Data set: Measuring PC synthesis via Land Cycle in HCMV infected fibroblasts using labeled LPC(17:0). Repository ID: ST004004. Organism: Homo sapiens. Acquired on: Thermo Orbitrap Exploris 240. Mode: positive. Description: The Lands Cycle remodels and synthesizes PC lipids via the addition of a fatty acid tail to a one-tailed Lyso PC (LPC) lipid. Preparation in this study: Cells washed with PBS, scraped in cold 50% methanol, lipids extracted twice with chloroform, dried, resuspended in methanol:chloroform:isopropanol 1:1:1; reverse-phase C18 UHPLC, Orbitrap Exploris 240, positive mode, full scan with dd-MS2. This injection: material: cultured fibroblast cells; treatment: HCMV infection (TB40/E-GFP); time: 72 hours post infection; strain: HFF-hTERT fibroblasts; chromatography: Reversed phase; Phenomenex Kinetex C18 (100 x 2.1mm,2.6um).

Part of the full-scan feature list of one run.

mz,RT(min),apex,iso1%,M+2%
697.6264,9.28,9.1e4,-,-
763.7448,9.28,8.7e4,-,-
878.6596,9.28,7.9e4,60,-
749.7488,9.28,7.8e4,-,-
716.6324,9.28,6.9e4,-,-
795.7710,9.28,6.0e4,-,-
723.7334,9.28,5.7e4,-,-
614.6230,9.29,2.5e5,35,-
694.6816,9.29,1.1e5,53,-
675.6453,9.29,1.0e5,-,-
709.7176,9.29,9.9e4,-,-
776.7642,9.29,9.7e4,-,-
1048.8140,9.29,6.0e4,-,-
688.1968,9.29,4.3e4,-,-
679.4302,9.31,2.3e5,48,-
780.5507,9.31,1.4e5,73,-
805.2350,9.31,1.2e5,-,-
878.6987,9.31,9.4e4,59,-
853.6862,9.31,7.8e4,-,-
768.6706,9.31,5.4e4,-,-
921.7122,9.32,2.0e5,27,-
944.7094,9.32,9.5e4,-,-
794.6861,9.32,6.4e4,-,-
420.3448,9.32,4.2e4,-,-
698.6416,9.33,4.3e5,46,14
777.7798,9.33,1.8e5,45,-
697.6077,9.33,1.6e5,-,-
743.5403,9.33,1.1e5,54,-
724.6427,9.33,5.0e4,-,-
691.5267,9.35,2.9e5,52,-
653.5712,9.35,9.3e4,-,-
865.7123,9.35,5.2e4,-,-
856.7220,9.35,5.1e4,-,-
920.7090,9.36,3.1e5,-,-
843.7303,9.36,3.1e5,59,22
752.6755,9.36,1.7e5,61,-
371.3155,9.36,5.1e4,-,-
896.7095,9.37,3.1e5,65,26
669.6135,9.37,2.3e5,-,-
724.6808,9.37,1.9e5,64,-
1300.1229,9.37,1.7e5,-,-
625.5763,9.37,1.6e5,-,-
735.5721,9.37,7.9e4,-,-
700.2518,9.37,6.2e4,-,-
443.1847,9.37,4.9e4,-,-
929.7621,9.37,4.3e4,-,-
504.3127,9.37,4.3e4,-,-
908.7086,9.37,4.2e4,84,-
829.6870,9.37,4.2e4,-,-
631.4819,9.37,4.2e4,-,-
715.5452,9.39,4.1e5,33,-
698.6648,9.39,2.3e5,59,-
770.7026,9.39,2.1e5,61,-
705.5167,9.39,1.9e5,42,-
1037.8340,9.39,1.7e5,53,-
732.5359,9.39,1.7e5,42,-
686.6088,9.39,1.2e5,-,-
783.5324,9.39,1.2e5,-,-
784.7179,9.39,1.1e5,-,-
656.6182,9.39,1.1e5,-,-
691.5644,9.39,1.1e5,46,-
620.5610,9.39,8.9e4,-,-
709.5285,9.39,8.3e4,-,-
225.1961,9.39,7.6e4,-,-
945.7127,9.39,6.6e4,-,-
880.6772,9.39,5.5e4,-,-
399.3379,9.39,4.8e4,-,-
1194.8173,9.39,4.8e4,-,-
972.7405,9.39,4.7e4,-,-
1383.4001,9.39,4.5e4,68,-
429.0887,9.39,4.2e4,-,-
678.3632,9.39,4.1e4,-,-
846.2912,9.42,3.4e5,62,47
454.2281,9.42,4.5e4,-,-
656.6314,9.43,9.4e4,-,-
735.7697,9.43,8.0e4,-,-
928.7584,9.43,6.8e4,-,-
674.6416,9.44,1.3e5,49,-
828.6838,9.44,8.9e4,-,-
753.7799,9.44,6.4e4,-,-
912.7641,9.44,4.6e4,-,-
884.7092,9.46,1.1e5,61,-
787.6681,9.46,5.0e4,-,-
668.6186,9.46,4.6e4,-,-
367.3359,9.47,5.2e4,-,-
660.6653,9.48,1.6e5,40,-
696.6133,9.48,1.3e5,47,-
678.6756,9.48,7.0e4,-,-
689.5841,9.48,6.2e4,54,-
814.6679,9.48,5.4e4,73,-
385.3466,9.50,4.7e4,-,-
664.6602,9.51,1.6e5,38,-
646.6496,9.51,1.6e5,50,-
686.6423,9.51,9.4e4,55,-
694.6342,9.53,4.2e4,-,-
841.7452,9.54,9.5e4,96,-
846.6943,9.57,9.0e4,75,-
740.6759,9.58,3.0e5,47,9
509.4564,9.58,2.7e5,-,-
537.4877,9.58,1.6e5,32,-
719.5582,9.58,1.0e5,-,-
780.7070,9.58,8.4e4,53,-
725.6395,9.58,5.2e4,-,-
855.7021,9.58,4.2e4,-,-
768.7070,9.59,3.1e5,60,17
771.5715,9.59,4.6e4,-,-
856.7206,9.61,8.5e4,-,-
904.7590,9.62,4.4e4,61,-
854.6989,9.64,7.0e4,-,-
880.7145,9.64,5.6e4,-,-
924.7314,9.64,4.4e4,-,-
830.6996,9.65,9.4e4,-,-
699.5959,9.65,7.3e4,40,-
858.6933,9.66,1.8e5,46,-
880.6754,9.66,7.3e4,48,-
930.7746,9.69,5.8e4,65,-
831.7025,9.69,4.9e4,-,-
946.7252,9.70,8.7e4,76,-
622.5768,9.70,4.7e4,-,-
899.7280,9.72,5.0e5,36,-
678.6754,9.73,3.2e5,55,-
660.6650,9.73,3.1e5,53,-
779.7955,9.73,8.9e4,51,-
700.6573,9.74,1.9e5,44,-
209.1172,9.76,4.3e5,-,-
874.7155,9.76,1.2e5,-,-
914.7793,9.76,5.0e4,50,-
922.7250,9.77,2.4e5,-,-
920.3099,9.77,1.8e5,79,59
878.2540,9.77,5.0e4,136,-
881.7176,9.77,4.7e4,-,-
879.7541,9.79,7.6e4,109,-
901.7346,9.79,4.5e4,-,-
857.7185,9.79,4.5e4,-,-
665.5692,9.80,8.1e4,42,-
529.4141,9.80,4.6e4,-,-
509.4563,9.83,4.2e5,29,-
740.6758,9.83,3.8e5,55,15
537.4877,9.83,3.2e5,31,-
719.5582,9.83,1.8e5,39,-
725.6391,9.83,1.3e5,-,-
771.5715,9.83,8.4e4,-,-
923.7280,9.84,1.7e5,-,-
635.5970,9.84,1.4e5,-,-
780.7068,9.84,1.4e5,46,-
675.5892,9.84,1.2e5,49,-
948.7410,9.84,9.8e4,-,-
754.7275,9.84,8.3e4,-,-
670.6338,9.84,7.0e4,66,-
681.6025,9.84,6.9e4,-,-
587.4558,9.84,4.3e4,-,-
1390.9750,9.85,4.9e4,76,-
910.7480,9.85,4.9e4,-,-
661.6171,9.87,6.4e4,-,-
696.6497,9.87,5.2e4,60,-
662.6810,9.88,7.8e4,-,-
886.7248,9.90,7.4e4,-,-
949.7443,9.90,6.1e4,-,-
685.4142,9.91,6.0e4,-,-
394.1780,9.91,4.2e4,-,-
669.4403,9.92,5.5e4,-,-
760.6441,9.92,5.1e4,-,-
887.7281,9.95,4.8e4,-,-
724.6446,9.96,8.0e4,58,-
932.7896,9.96,4.9e4,-,-
974.7561,9.96,4.4e4,-,-
916.7948,9.96,4.1e4,-,-
722.6653,9.98,7.3e4,-,-
915.7644,9.99,8.2e4,107,-
593.4659,10.01,4.1e4,-,-
209.1172,10.05,4.5e5,-,-
884.7539,10.05,5.0e4,-,-
687.6759,10.06,6.2e4,-,-
766.7063,10.09,7.1e4,-,-
1444.0088,10.09,4.7e4,-,-
484.2753,10.09,4.2e4,-,-
731.6155,10.10,3.5e5,61,12
768.7067,10.10,1.8e5,56,-
924.7411,10.10,1.5e5,60,-
660.6138,10.10,1.2e5,-,-
537.4877,10.10,1.0e5,28,-
912.7407,10.10,6.6e4,69,-
995.3292,10.10,6.0e4,78,-
747.5895,10.10,5.1e4,-,-
796.7380,10.11,2.1e5,50,-
728.6669,10.11,1.9e5,-,-
383.3308,10.11,6.7e4,-,-
632.5376,10.11,5.9e4,-,-
874.7256,10.14,1.2e5,75,24
951.7599,10.14,6.5e4,-,-
1392.9902,10.14,5.3e4,72,-
736.6445,10.14,5.3e4,-,-
1443.0055,10.14,4.7e4,-,-
420.2462,10.14,4.2e4,-,-
1423.9607,10.20,1.0e5,92,-
630.6180,10.20,4.5e4,-,-
1401.9793,10.20,4.1e4,-,-
1419.0062,10.21,1.6e5,73,-
902.7466,10.21,1.4e5,-,-
952.7742,10.21,1.3e5,92,-
